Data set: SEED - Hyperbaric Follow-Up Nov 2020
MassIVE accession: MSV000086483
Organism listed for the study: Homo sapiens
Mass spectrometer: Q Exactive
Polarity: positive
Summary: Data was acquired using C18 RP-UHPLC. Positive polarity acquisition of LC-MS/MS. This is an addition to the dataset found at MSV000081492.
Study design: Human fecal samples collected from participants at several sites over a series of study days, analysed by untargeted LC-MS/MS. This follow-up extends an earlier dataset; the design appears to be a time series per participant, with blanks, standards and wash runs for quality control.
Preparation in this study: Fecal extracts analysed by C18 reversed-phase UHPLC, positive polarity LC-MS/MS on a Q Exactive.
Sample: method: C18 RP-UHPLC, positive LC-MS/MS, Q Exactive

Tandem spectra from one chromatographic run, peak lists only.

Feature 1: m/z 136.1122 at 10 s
| m/z | rel. int. |
|---|---|
| 136.1123 | 100 |
| 108.0812 | 11 |
| 121.0885 | 1 |

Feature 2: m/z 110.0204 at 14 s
| m/z | rel. int. |
|---|---|
| 87.0046 | 100 |
| 77.9994 | 15 |
| 96.0099 | 9 |
| 72.9378 | 4 |
| 90.9482 | 2 |
| 69.0456 | 2 |
| 74.9983 | 2 |
| 70.0488 | 1 |

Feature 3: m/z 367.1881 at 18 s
| m/z | rel. int. |
|---|---|
| 367.1935 | 100 |
| 279.1353 | 15 |
| 303.8030 | 9 |
| 84.0814 | 8 |
| 89.9495 | 7 |
| 72.0819 | 7 |

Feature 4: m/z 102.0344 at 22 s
| m/z | rel. int. |
|---|---|
| 56.9656 | 100 |
| 79.0185 | 54 |
| 88.0238 | 22 |
| 70.0133 | 19 |
| 84.0450 | 5 |
| 74.0972 | 4 |
| 56.0504 | 3 |
| 61.0292 | 2 |
| 60.9585 | 2 |
| 90.0014 | 2 |
| 61.0082 | 1 |
| 57.0708 | 1 |
| 58.0660 | 1 |
| 61.0405 | 1 |
| 61.0112 | 1 |

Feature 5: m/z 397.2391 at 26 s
| m/z | rel. int. |
|---|---|
| 397.2392 | 100 |
| 272.1283 | 86 |
| 379.3114 | 16 |
| 379.2285 | 9 |
| 272.1571 | 6 |
| 97.0655 | 4 |
| 69.0454 | 3 |
| 167.9623 | 3 |

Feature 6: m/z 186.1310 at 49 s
| m/z | rel. int. |
|---|---|
| 163.1151 | 100 |
| 61.0112 | 44 |
| 93.0372 | 36 |
| 145.1045 | 36 |
| 75.0268 | 33 |
| 79.0217 | 33 |
| 95.0163 | 14 |
| 77.0059 | 14 |
| 127.0945 | 12 |
| 62.9908 | 9 |
| 107.0531 | 7 |
| 89.0426 | 5 |
| 121.0686 | 5 |
| 100.9678 | 5 |
| 84.9606 | 4 |
| 81.0013 | 4 |
| 83.0864 | 3 |
| 127.9539 | 3 |

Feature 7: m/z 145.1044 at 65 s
| m/z | rel. int. |
|---|---|
| 121.9665 | 100 |
| 79.0217 | 63 |
| 122.0196 | 59 |
| 95.0165 | 39 |
| 93.0372 | 28 |
| 103.9561 | 26 |
| 61.0112 | 21 |
| 62.9299 | 16 |
| 84.9603 | 16 |
| 81.0010 | 14 |
| 75.0268 | 11 |
| 77.0061 | 9 |
| 96.9957 | 8 |
| 117.0702 | 7 |
| 59.9413 | 6 |
| 132.9571 | 6 |
| 62.9905 | 5 |
| 133.9650 | 5 |

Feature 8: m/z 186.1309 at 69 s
| m/z | rel. int. |
|---|---|
| 163.1149 | 100 |
| 61.0112 | 52 |
| 75.0268 | 44 |
| 93.0372 | 34 |
| 145.1045 | 29 |
| 79.0217 | 26 |
| 77.0061 | 17 |
| 95.0164 | 14 |
| 62.9904 | 11 |
| 127.0938 | 9 |
| 181.1256 | 8 |
| 120.9054 | 4 |
| 178.0795 | 4 |
| 183.1149 | 4 |
| 178.0967 | 3 |

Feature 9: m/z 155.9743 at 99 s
| m/z | rel. int. |
|---|---|
| 125.0029 | 100 |
| 106.9925 | 99 |
| 97.0082 | 40 |
| 78.9978 | 15 |
| 102.0918 | 10 |
| 152.9697 | 4 |
| 116.9722 | 4 |
| 57.0708 | 2 |
| 116.9620 | 2 |
| 134.9727 | 2 |
| 60.9872 | 2 |
| 111.9690 | 2 |
| 91.8917 | 1 |

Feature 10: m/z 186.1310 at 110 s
| m/z | rel. int. |
|---|---|
| 163.1151 | 100 |
| 61.0113 | 41 |
| 79.0217 | 40 |
| 93.0373 | 35 |
| 75.0268 | 27 |
| 145.1044 | 23 |
| 95.0166 | 21 |
| 77.0061 | 13 |
| 107.0528 | 9 |
| 62.9907 | 9 |
| 163.0191 | 6 |
| 181.1263 | 6 |
| 127.0944 | 5 |
| 121.0686 | 4 |
| 81.0014 | 4 |
| 181.0291 | 3 |
| 89.0426 | 3 |
| 117.0731 | 3 |

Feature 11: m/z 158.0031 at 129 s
| m/z | rel. int. |
|---|---|
| 125.0028 | 100 |
| 106.9924 | 87 |
| 97.0082 | 43 |
| 78.9978 | 18 |
| 102.0919 | 9 |
| 158.0035 | 3 |
| 57.0707 | 3 |
| 116.9622 | 2 |
| 130.0082 | 2 |
| 148.0188 | 2 |
| 134.9719 | 1 |
| 152.9700 | 1 |
| 79.0805 | 1 |

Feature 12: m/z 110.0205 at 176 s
| m/z | rel. int. |
|---|---|
| 87.0047 | 100 |
| 105.0038 | 14 |
| 68.9529 | 14 |
| 77.9996 | 12 |
| 96.0100 | 11 |
| 100.0250 | 8 |
| 82.0659 | 8 |
| 82.0741 | 7 |
| 80.0582 | 4 |
| 72.9379 | 3 |
| 69.9829 | 2 |
